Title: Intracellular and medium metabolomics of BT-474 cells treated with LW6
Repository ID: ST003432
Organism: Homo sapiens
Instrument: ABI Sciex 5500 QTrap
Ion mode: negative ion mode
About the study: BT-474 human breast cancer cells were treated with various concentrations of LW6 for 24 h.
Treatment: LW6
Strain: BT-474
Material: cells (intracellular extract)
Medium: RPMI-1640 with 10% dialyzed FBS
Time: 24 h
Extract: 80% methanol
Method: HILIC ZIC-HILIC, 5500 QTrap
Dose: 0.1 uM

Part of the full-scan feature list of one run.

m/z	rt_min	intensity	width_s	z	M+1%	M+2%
408.011	6.17	1.4e4	8	-	-	-
88.040	6.20	1.3e6	6	-	-	-
87.009	6.22	6.0e4	15	-	-	-
408.011	6.22	3.0e4	4	-	-	-
88.040	6.25	4.2e6	7	-	-	-
408.011	6.25	3.5e4	7	-	-	-
408.011	6.27	5.7e4	7	-	-	-
78.960	6.27	2.6e3	7	-	-	-
78.960	6.31	1.6e5	7	-	-	-
88.040	6.34	5.5e6	6	-	-	-
78.960	6.34	1.8e5	7	-	-	-
78.960	6.37	1.6e5	9	-	-	-
102.056	6.39	1.3e7	15	-	-	-
128.035	6.39	6.6e6	13	-	-	-
88.040	6.39	5.5e6	7	-	-	-
78.960	6.39	1.4e5	6	-	-	-
408.011	6.39	6.6e4	7	-	-	-
78.960	6.43	2.3e3	6	-	-	-
79.957	6.46	9.5e6	13	-	-	-
78.960	6.54	2.2e4	4	-	-	-
408.011	6.56	6.6e3	9	-	-	-
88.040	6.64	6.8e6	10	-	-	-
115.004	6.64	2.1e6	13	-	-	-
87.009	6.69	2.0e4	18	-	-	-
71.014	6.72	1.5e5	6	-	-	-
408.011	6.72	4.5e3	11	-	-	-
78.960	6.74	7.7e3	6	-	-	-
115.004	6.82	2.2e5	8	-	-	-
78.960	6.86	1.5e3	8	-	-	-
73.033	6.89	2.9e5	13	-	-	-
99.009	6.89	3.4e4	13	-	-	-
78.960	6.91	3.3e3	7	-	-	-
78.960	6.91	1.3e3	15	-	-	-
88.040	6.98	6.2e5	7	-	-	-
78.960	7.03	5.0e3	7	-	-	-
78.960	7.10	6.3e3	14	-	-	-
79.957	7.19	2.2e4	8	-	-	-
120.012	7.19	2.0e4	16	-	-	-
78.960	7.19	9.6e3	8	-	-	-
74.007	7.22	2.7e3	16	-	-	-
408.011	7.22	2.3e3	8	-	-	-
78.960	7.25	5.4e3	7	-	-	-
115.004	7.27	8.5e5	6	-	-	-
426.020	7.35	1.9e2	8	-	-	-
79.957	7.43	7.8e3	6	-	-	-
78.960	7.43	5.4e3	15	-	-	-
115.004	7.45	8.8e6	14	-	-	-
71.014	7.45	4.3e6	12	-	-	-
71.014	7.48	1.0e6	14	-	-	-
408.011	7.53	4.7e3	20	-	-	-
408.011	7.55	4.5e3	6	-	-	-
408.011	7.58	6.4e3	5	-	-	-
120.012	7.73	1.7e3	15	-	-	-
408.011	7.80	2.6e3	6	-	-	-
408.011	7.88	5.7e3	8	-	-	-
426.020	7.90	3.5e3	11	-	-	-
408.011	7.93	6.8e3	11	-	-	-
408.011	7.98	2.4e3	9	-	-	-
115.004	8.01	7.6e5	6	-	-	-
88.040	8.01	1.4e5	6	-	-	-
71.014	8.01	6.0e4	6	-	-	-
87.009	8.01	3.5e4	6	-	-	-
78.960	8.01	3.7e3	11	-	-	-
408.011	8.54	6.1e2	10	-	-	-
111.009	8.72	6.9e6	22	-	-	-
173.009	8.72	7.1e5	20	-	-	-
78.960	8.80	4.4e3	14	-	-	-
408.011	8.99	4.4e2	11	-	-	-
131.083	12.86	2.5e6	21	-	-	-
156.078	12.86	1.6e5	21	-	-	-
